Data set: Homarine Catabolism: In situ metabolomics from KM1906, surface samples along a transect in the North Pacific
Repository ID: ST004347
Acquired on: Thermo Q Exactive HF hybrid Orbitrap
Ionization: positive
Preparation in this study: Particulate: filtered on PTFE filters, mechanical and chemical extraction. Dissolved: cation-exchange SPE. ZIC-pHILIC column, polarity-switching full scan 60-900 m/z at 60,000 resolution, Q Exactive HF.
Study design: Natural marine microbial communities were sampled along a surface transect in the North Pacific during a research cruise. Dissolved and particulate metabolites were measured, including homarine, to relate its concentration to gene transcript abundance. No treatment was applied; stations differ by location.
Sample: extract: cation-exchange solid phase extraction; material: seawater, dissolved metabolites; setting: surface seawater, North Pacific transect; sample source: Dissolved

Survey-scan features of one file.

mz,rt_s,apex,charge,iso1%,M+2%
315.921,543,2.6e4,-,-,-
199.054,544,2.0e4,-,-,-
180.984,545,7.2e4,-,-,-
231.040,545,3.0e4,-,-,-
338.870,545,2.3e4,-,-,-
430.025,545,2.2e4,-,-,-
125.082,545,1.6e4,-,-,-
182.048,545,1.6e4,-,-,-
411.056,545,1.6e4,-,-,-
422.870,546,1.7e4,-,-,-
101.108,547,4.2e4,-,-,-
708.513,547,2.1e4,-,-,-
120.102,547,1.9e4,-,-,-
278.995,547,1.9e4,-,-,-
402.884,547,1.8e4,-,-,-
366.052,547,1.7e4,-,-,-
208.170,547,1.6e4,-,-,-
299.943,547,1.6e4,-,-,-
144.928,548,8.9e4,-,-,-
300.885,548,5.8e4,-,-,-
290.035,548,1.9e4,-,-,-
362.024,548,1.8e4,-,-,-
225.135,548,1.7e4,-,-,-
151.112,548,1.6e4,-,-,-
552.871,548,1.6e4,-,-,-
274.894,548,1.6e4,-,-,-
356.881,549,6.3e4,-,-,-
162.929,549,5.9e4,-,-,-
240.919,549,4.2e4,-,-,-
300.977,549,1.9e4,-,-,-
227.582,549,1.8e4,-,-,-
108.045,549,1.7e4,-,-,-
198.149,549,1.6e4,-,-,-
438.830,549,1.8e4,-,-,-
343.154,549,1.6e4,-,-,-
122.007,550,3.2e4,-,-,-
279.903,550,2.4e4,-,-,-
142.080,550,2.2e4,-,-,-
452.882,550,1.7e4,-,-,-
124.041,551,2.1e4,-,-,-
223.037,551,1.8e4,-,-,-
89.060,551,1.5e4,-,-,-
203.956,552,4.3e4,-,-,-
167.079,552,4.1e4,-,-,-
120.096,552,3.1e4,-,-,-
118.050,552,3.1e4,-,-,-
164.141,552,1.9e4,-,-,-
75.097,552,1.9e4,-,-,-
418.153,552,1.9e4,-,-,-
158.986,552,1.8e4,-,-,-
154.086,552,1.7e4,-,-,-
128.107,552,1.6e4,-,-,-
158.137,552,1.6e4,-,-,-
234.918,553,6.6e4,-,-,-
195.000,553,3.9e4,-,-,-
373.095,553,3.4e4,-,-,-
207.071,553,2.3e4,-,-,-
230.048,553,2.3e4,-,-,-
124.041,553,2.1e4,-,-,-
124.112,553,2.0e4,-,-,-
205.947,553,1.8e4,-,-,-
224.071,553,1.7e4,-,-,-
183.965,554,8.4e4,-,-,-
202.922,554,7.0e4,-,-,-
100.040,554,4.6e4,-,-,-
145.097,554,2.6e4,-,-,-
280.900,554,2.5e4,-,-,-
164.982,554,2.2e4,-,-,-
274.911,554,1.8e4,-,-,-
91.051,554,1.6e4,-,-,-
358.878,554,1.6e4,-,-,-
76.104,555,7.4e4,-,-,-
136.950,555,2.4e4,-,-,-
168.066,555,1.7e4,-,-,-
105.068,555,1.6e4,-,-,-
296.918,556,1.7e4,-,-,-
316.955,556,1.7e4,-,-,-
176.140,556,1.6e4,-,-,-
96.033,556,1.6e4,-,-,-
304.900,556,1.6e4,-,-,-
299.943,556,1.6e4,-,-,-
178.123,557,2.1e4,-,-,-
186.186,557,1.7e4,-,-,-
332.186,557,1.7e4,-,-,-
304.249,557,1.5e4,-,-,-
216.095,558,3.8e4,-,-,-
115.051,558,2.6e4,-,-,-
268.894,558,2.3e4,-,-,-
251.985,558,1.7e4,-,-,-
96.958,559,3.6e4,-,-,-
275.928,559,2.7e4,-,-,-
232.061,559,2.3e4,-,-,-
230.065,559,1.5e4,-,-,-
101.060,560,1.6e4,-,-,-
152.071,561,4.8e4,-,-,-
234.134,561,1.8e4,-,-,-
416.217,561,1.7e4,-,-,-
225.135,561,1.7e4,-,-,-
221.922,562,1.8e4,-,-,-
116.002,562,1.7e4,-,-,-
